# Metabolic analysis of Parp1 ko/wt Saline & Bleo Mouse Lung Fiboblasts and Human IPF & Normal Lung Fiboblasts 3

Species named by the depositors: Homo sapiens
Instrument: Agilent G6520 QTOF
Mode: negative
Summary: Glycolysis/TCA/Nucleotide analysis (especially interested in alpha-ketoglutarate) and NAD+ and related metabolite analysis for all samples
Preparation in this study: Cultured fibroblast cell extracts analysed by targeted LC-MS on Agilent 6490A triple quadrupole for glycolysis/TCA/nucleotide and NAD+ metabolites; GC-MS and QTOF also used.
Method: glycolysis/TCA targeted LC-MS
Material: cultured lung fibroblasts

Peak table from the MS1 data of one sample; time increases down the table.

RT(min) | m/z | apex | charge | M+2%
18.71 | 195.810 | 4.9e2 | - | -
18.73 | 314.905 | 8.4e2 | - | -
18.73 | 313.911 | 7.0e2 | - | -
18.74 | 241.217 | 9.8e2 | - | -
18.74 | 287.913 | 6.9e2 | - | -
18.74 | 635.361 | 5.6e2 | - | -
18.76 | 489.282 | 6.4e2 | - | -
18.76 | 325.020 | 6.2e2 | - | -
18.76 | 693.970 | 5.5e2 | - | -
18.76 | 192.954 | 5.5e2 | - | -
18.76 | 212.929 | 4.9e2 | - | -
18.78 | 292.889 | 7.3e2 | - | -
18.78 | 503.275 | 6.7e2 | - | -
18.78 | 364.888 | 6.6e2 | - | -
18.78 | 310.901 | 5.0e2 | - | -
18.79 | 276.930 | 6.6e2 | - | -
18.79 | 197.808 | 6.2e2 | - | -
18.79 | 248.047 | 5.5e2 | - | -
18.79 | 345.084 | 5.1e2 | - | -
18.79 | 263.056 | 4.9e2 | - | -
18.81 | 259.017 | 6.5e2 | - | -
18.81 | 171.134 | 5.6e2 | - | -
18.81 | 1007.993 | 5.6e2 | - | -
18.83 | 299.083 | 9.1e2 | - | -
18.83 | 235.180 | 7.7e2 | - | -
18.83 | 707.991 | 5.4e2 | - | -
18.84 | 195.035 | 6.2e2 | - | -
18.86 | 287.908 | 7.3e2 | - | -
18.86 | 174.987 | 5.9e2 | - | -
18.86 | 195.808 | 5.0e2 | - | -
18.88 | 581.952 | 8.9e2 | - | -
18.88 | 197.806 | 6.3e2 | - | -
18.88 | 444.237 | 6.3e2 | - | -
18.88 | 338.895 | 5.3e2 | - | -
18.89 | 332.916 | 9.8e2 | - | -
18.89 | 155.945 | 8.7e2 | - | -
18.89 | 255.091 | 7.3e2 | - | -
18.89 | 219.845 | 5.3e2 | - | -
18.89 | 501.259 | 5.2e2 | - | -
18.93 | 595.010 | 8.2e2 | - | -
18.93 | 270.939 | 5.9e2 | - | -
18.93 | 489.271 | 5.4e2 | - | -
18.94 | 257.817 | 5.6e2 | - | -
18.96 | 959.971 | 1.1e3 | - | -
18.96 | 176.896 | 7.7e2 | - | -
18.98 | 257.005 | 7.1e2 | - | -
18.98 | 196.902 | 6.2e2 | - | -
18.98 | 276.934 | 4.9e2 | - | -
18.99 | 174.951 | 1.1e3 | - | -
18.99 | 177.039 | 1.0e3 | - | -
18.99 | 129.090 | 7.1e2 | - | -
18.99 | 456.969 | 7.1e2 | - | -
18.99 | 229.010 | 5.3e2 | - | -
19.01 | 438.956 | 9.8e2 | - | -
19.01 | 195.907 | 9.0e2 | - | -
19.01 | 430.971 | 7.8e2 | - | -
19.01 | 156.947 | 6.0e2 | - | -
19.01 | 314.906 | 5.5e2 | - | -
19.02 | 755.982 | 1.1e3 | - | -
19.02 | 394.950 | 8.0e2 | - | -
19.02 | 360.980 | 7.8e2 | - | -
19.02 | 989.003 | 5.0e2 | - | -
19.04 | 488.282 | 6.5e2 | - | -
19.04 | 199.000 | 4.9e2 | - | -
19.06 | 245.007 | 9.5e2 | - | -
19.07 | 374.970 | 7.5e2 | - | -
19.07 | 450.947 | 5.1e2 | - | -
19.09 | 299.007 | 8.5e2 | - | -
19.09 | 171.103 | 7.9e2 | - | -
19.09 | 281.247 | 5.7e2 | - | -
19.09 | 271.083 | 5.1e2 | - | -
19.11 | 1018.087 | 8.8e2 | 1 | -
19.11 | 208.069 | 7.4e2 | - | -
19.14 | 425.092 | 1.0e3 | - | -
19.14 | 487.286 | 9.0e2 | - | -
19.14 | 502.924 | 4.9e2 | - | -
19.16 | 470.255 | 6.9e2 | - | -
19.16 | 1007.992 | 6.9e2 | - | -
19.16 | 581.958 | 6.3e2 | - | -
19.16 | 484.962 | 6.0e2 | - | -
19.17 | 622.024 | 9.8e2 | - | -
19.17 | 112.011 | 7.5e2 | - | -
19.19 | 73.029 | 9.5e2 | - | -
19.19 | 116.970 | 9.1e2 | - | -
19.19 | 820.046 | 7.7e2 | - | -
19.19 | 227.200 | 7.2e2 | - | -
19.21 | 753.058 | 5.2e2 | - | -
19.26 | 136.933 | 8.6e2 | - | -
19.26 | 411.076 | 5.9e2 | - | -
19.27 | 288.960 | 6.4e2 | - | -
19.29 | 152.046 | 8.9e2 | - | -
19.29 | 882.021 | 6.3e2 | - | -
19.31 | 171.101 | 8.2e2 | - | -
19.31 | 89.042 | 8.1e2 | - | -
19.31 | 430.111 | 5.8e2 | - | -
19.32 | 161.019 | 7.0e2 | - | -
19.32 | 950.035 | 5.2e2 | - | -
19.34 | 152.044 | 8.1e2 | - | -
19.34 | 416.097 | 7.7e2 | - | -
19.34 | 461.012 | 7.7e2 | - | -
